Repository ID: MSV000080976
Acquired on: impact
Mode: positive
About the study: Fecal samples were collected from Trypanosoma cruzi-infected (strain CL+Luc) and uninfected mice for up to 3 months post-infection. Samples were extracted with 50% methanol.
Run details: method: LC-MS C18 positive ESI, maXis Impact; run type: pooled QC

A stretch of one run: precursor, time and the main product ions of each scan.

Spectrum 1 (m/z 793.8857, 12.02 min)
(793.8835 100)  (745.5220 7)  (745.1850 10)  (744.8515 9)  (737.5143 3)  (709.4767 3)  (569.3823 3)  (540.3571 3)  (511.3425 4)  (496.3344 4)  (482.3163 5)  (477.3117 3)  (467.3109 3)  (453.2979 4)  (447.2980 4)  (438.2903 6)  (424.2779 4)  (409.2710 4)  (395.2539 3)  (389.2572 3)  (157.1257 3)  (99.0848 3)

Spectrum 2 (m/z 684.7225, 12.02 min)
(684.7213 47)  (682.7228 8)  (682.4620 19)  (682.2132 60)  (681.9615 73)  (681.8642 5)  (681.7113 100)  (681.4613 68)  (681.2170 8)  (679.4651 4)  (671.2023 4)  (670.9529 8)  (670.7090 14)  (670.4510 9)  (591.3903 5)  (525.3510 5)  (496.8382 4)  (467.3102 5)  (447.2926 5)  (417.2697 5)  (175.1376 5)  (117.0934 6)

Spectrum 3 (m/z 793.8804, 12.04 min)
(793.8811 100)  (767.5125 4)  (745.5176 8)  (745.1878 12)  (744.8472 10)  (737.4982 5)  (569.3771 4)  (554.3788 4)  (540.3643 5)  (511.3401 5)  (496.3322 4)  (482.3186 5)  (467.8170 4)  (467.3115 6)  (447.2959 5)  (438.2895 5)  (424.2729 5)  (419.2621 4)  (409.2734 4)  (389.2536 3)  (117.0954 5)  (115.0787 3)

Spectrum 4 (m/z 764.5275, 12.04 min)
(764.5295 100)  (761.1996 6)  (760.8632 14)  (760.5250 5)  (746.1815 7)  (745.8500 19)  (745.5153 37)  (745.1835 70)  (744.8487 51)  (737.5067 9)  (679.4609 8)  (554.3756 6)  (505.3386 5)  (496.3331 10)  (467.8145 6)  (467.3137 14)  (447.2989 10)  (438.2910 13)  (409.2729 6)  (389.2551 6)  (380.2472 7)  (87.0481 5)

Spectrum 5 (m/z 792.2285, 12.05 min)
(789.5401 38)  (789.2139 69)  (767.5128 53)  (745.8578 40)  (745.5129 56)  (745.1843 100)  (744.8482 72)  (569.3801 61)  (540.3599 39)  (525.3542 66)  (511.3376 37)  (496.3313 38)  (482.3122 48)  (467.3096 49)  (453.2923 50)  (438.2946 42)  (424.2737 54)  (419.2649 37)  (186.1280 40)  (175.1365 62)  (117.0954 62)  (99.0852 42)

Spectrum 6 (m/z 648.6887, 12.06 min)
(648.6876 100)  (646.9294 4)  (646.4301 5)  (645.6870 5)  (645.4341 4)  (645.1886 3)  (583.9033 3)  (525.3570 4)  (519.3420 4)  (518.3485 3)  (496.3307 4)  (490.3156 4)  (489.3226 4)  (467.3138 3)  (460.3001 5)  (438.7882 3)  (438.2901 5)  (432.2702 3)  (409.2692 4)  (402.2568 4)  (117.0961 3)  (99.0835 3)

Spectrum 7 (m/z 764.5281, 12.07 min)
(764.5272 100)  (761.1924 5)  (760.8561 10)  (745.8511 13)  (745.5132 28)  (745.1827 47)  (744.8455 40)  (737.4990 8)  (679.4586 7)  (621.4186 6)  (563.3787 6)  (554.3696 6)  (525.3529 7)  (505.3346 8)  (496.3300 10)  (467.3099 13)  (447.2951 7)  (438.2894 9)  (409.2708 6)  (389.2514 7)  (380.2517 7)  (117.0947 7)

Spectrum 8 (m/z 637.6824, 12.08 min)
(637.6819 100)  (634.9317 7)  (634.6815 10)  (634.4315 18)  (634.1737 18)  (633.9381 5)  (555.3676 5)  (525.3445 5)  (496.3350 4)  (467.3139 10)  (447.2984 7)  (438.2880 8)  (431.2833 4)  (419.2604 5)  (409.2726 4)  (380.7483 4)  (380.2476 5)  (351.2255 5)  (226.9545 20)  (158.9675 8)  (117.0952 8)  (87.0497 7)

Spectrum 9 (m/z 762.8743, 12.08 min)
(761.1915 5)  (760.8569 15)  (760.5255 39)  (760.1904 73)  (759.8581 100)  (759.5214 66)  (745.5176 12)  (745.1799 22)  (744.8475 20)  (737.4973 6)  (679.4593 6)  (621.4211 5)  (563.3817 5)  (525.3516 7)  (505.3339 6)  (496.3349 8)  (467.3132 9)  (447.2929 7)  (438.2921 9)  (389.2536 5)  (175.1352 7)  (117.0943 7)

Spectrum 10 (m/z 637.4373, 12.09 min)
(637.4334 100)  (634.9285 5)  (634.6749 6)  (634.4322 22)  (634.1820 18)  (633.9279 12)  (554.3834 5)  (525.3601 4)  (497.3305 4)  (496.3247 5)  (489.3305 4)  (467.8156 5)  (467.3043 5)  (447.2996 4)  (438.2930 5)  (409.7693 4)  (409.2662 7)  (380.2523 4)  (226.9557 15)  (158.9690 5)  (117.0961 8)  (90.9796 5)

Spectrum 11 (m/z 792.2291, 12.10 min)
(745.1808 89)  (737.5062 65)  (709.4773 62)  (679.4597 73)  (621.4155 56)  (569.3783 66)  (554.3730 63)  (540.3561 59)  (525.3535 60)  (511.3386 53)  (496.3319 75)  (482.3161 57)  (467.3120 75)  (453.2998 70)  (447.2971 58)  (424.2752 71)  (409.2693 89)  (395.2551 59)  (313.2000 53)  (175.1344 58)  (117.0946 100)  (99.0839 77)

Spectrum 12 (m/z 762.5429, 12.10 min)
(760.8627 13)  (760.5266 36)  (760.1926 79)  (759.8583 100)  (759.5230 83)  (745.5162 9)  (745.1783 18)  (744.8488 18)  (737.5038 11)  (679.4612 8)  (563.3774 10)  (525.3541 11)  (505.3378 10)  (496.3302 9)  (467.3101 14)  (447.2959 9)  (438.2926 14)  (409.2681 11)  (380.2481 8)  (186.1284 8)  (175.1371 9)  (117.0949 9)

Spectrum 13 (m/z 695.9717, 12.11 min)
(695.9694 100)  (693.4685 13)  (693.2192 21)  (692.9647 35)  (692.7195 49)  (692.4684 24)  (681.9519 9)  (681.4515 11)  (584.3806 9)  (583.3971 9)  (526.3455 8)  (525.3558 9)  (505.3325 9)  (497.3277 9)  (467.3118 8)  (447.2943 9)  (438.2900 12)  (410.2668 9)  (226.9555 15)  (175.1355 10)  (157.1264 11)  (117.0960 12)

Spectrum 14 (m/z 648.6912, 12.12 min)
(648.6902 100)  (646.9338 4)  (646.4254 5)  (645.1843 4)  (607.4059 4)  (548.3566 3)  (526.3526 4)  (525.3512 7)  (496.3337 4)  (490.3179 5)  (489.3246 5)  (467.8141 4)  (467.3092 4)  (460.3036 4)  (447.2954 4)  (438.2901 6)  (431.2845 6)  (409.2727 8)  (402.2629 5)  (380.2531 5)  (175.1363 4)  (157.1262 4)

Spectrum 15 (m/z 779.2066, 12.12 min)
(779.2047 100)  (759.8573 5)  (737.5009 5)  (679.4583 4)  (563.3789 4)  (525.3540 6)  (518.3461 6)  (505.3330 4)  (496.3304 5)  (489.8248 4)  (489.3257 6)  (467.3095 8)  (460.3050 5)  (447.2950 5)  (438.2911 5)  (433.2746 4)  (431.2791 4)  (409.2692 5)  (402.2652 4)  (389.2522 5)  (175.1363 5)  (117.0947 7)

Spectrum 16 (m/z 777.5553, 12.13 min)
(774.8633 91)  (774.5357 100)  (774.1940 96)  (737.5087 60)  (723.4886 52)  (621.4218 54)  (576.3886 59)  (554.3749 54)  (518.3464 74)  (496.3307 63)  (489.3252 81)  (467.3124 84)  (460.3041 63)  (438.2904 77)  (433.2794 55)  (431.2849 58)  (409.2756 55)  (402.2632 56)  (389.2523 54)  (175.1363 81)  (157.1255 50)  (117.0951 69)

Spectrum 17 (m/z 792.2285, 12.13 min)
(767.5229 50)  (745.1894 65)  (737.5048 48)  (569.3773 50)  (540.3542 49)  (525.3574 53)  (511.3403 47)  (496.3380 58)  (482.3181 59)  (467.3132 54)  (460.3033 41)  (453.2959 45)  (438.2903 54)  (424.2789 60)  (409.2669 56)  (395.2571 45)  (389.2508 39)  (366.2331 41)  (233.1757 55)  (175.1366 74)  (157.1251 59)  (117.0953 100)

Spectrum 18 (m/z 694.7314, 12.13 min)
(693.2190 47)  (692.9667 86)  (692.7144 100)  (692.4669 78)  (692.2292 35)  (691.9714 49)  (691.7305 60)  (691.4699 53)  (681.7060 28)  (679.4573 20)  (612.9138 19)  (526.3525 20)  (525.3549 24)  (496.8365 20)  (482.3229 18)  (467.3042 23)  (447.2937 23)  (438.2855 20)  (409.2718 25)  (313.2059 19)  (175.1361 27)  (117.0949 40)

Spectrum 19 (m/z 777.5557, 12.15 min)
(774.8644 65)  (774.5353 86)  (774.2016 98)  (737.5015 76)  (679.4641 79)  (563.3757 64)  (525.3571 81)  (518.3474 67)  (505.3378 100)  (496.3305 88)  (489.3250 93)  (467.3119 96)  (460.3065 94)  (433.2781 67)  (431.2841 75)  (409.2673 67)  (389.2539 66)  (233.1767 73)  (186.1276 66)  (175.1373 83)  (157.1261 65)  (117.0948 88)

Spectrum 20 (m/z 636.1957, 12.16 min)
(634.6799 35)  (634.4353 93)  (634.1785 95)  (633.9315 100)  (621.4247 58)  (584.3869 36)  (583.8882 44)  (554.3713 65)  (525.8615 52)  (525.3558 85)  (505.3385 67)  (497.3218 38)  (496.3294 63)  (482.3194 41)  (467.8130 43)  (467.3086 80)  (438.2946 58)  (431.2838 36)  (409.2641 42)  (389.2545 39)  (331.2157 37)  (226.9535 95)
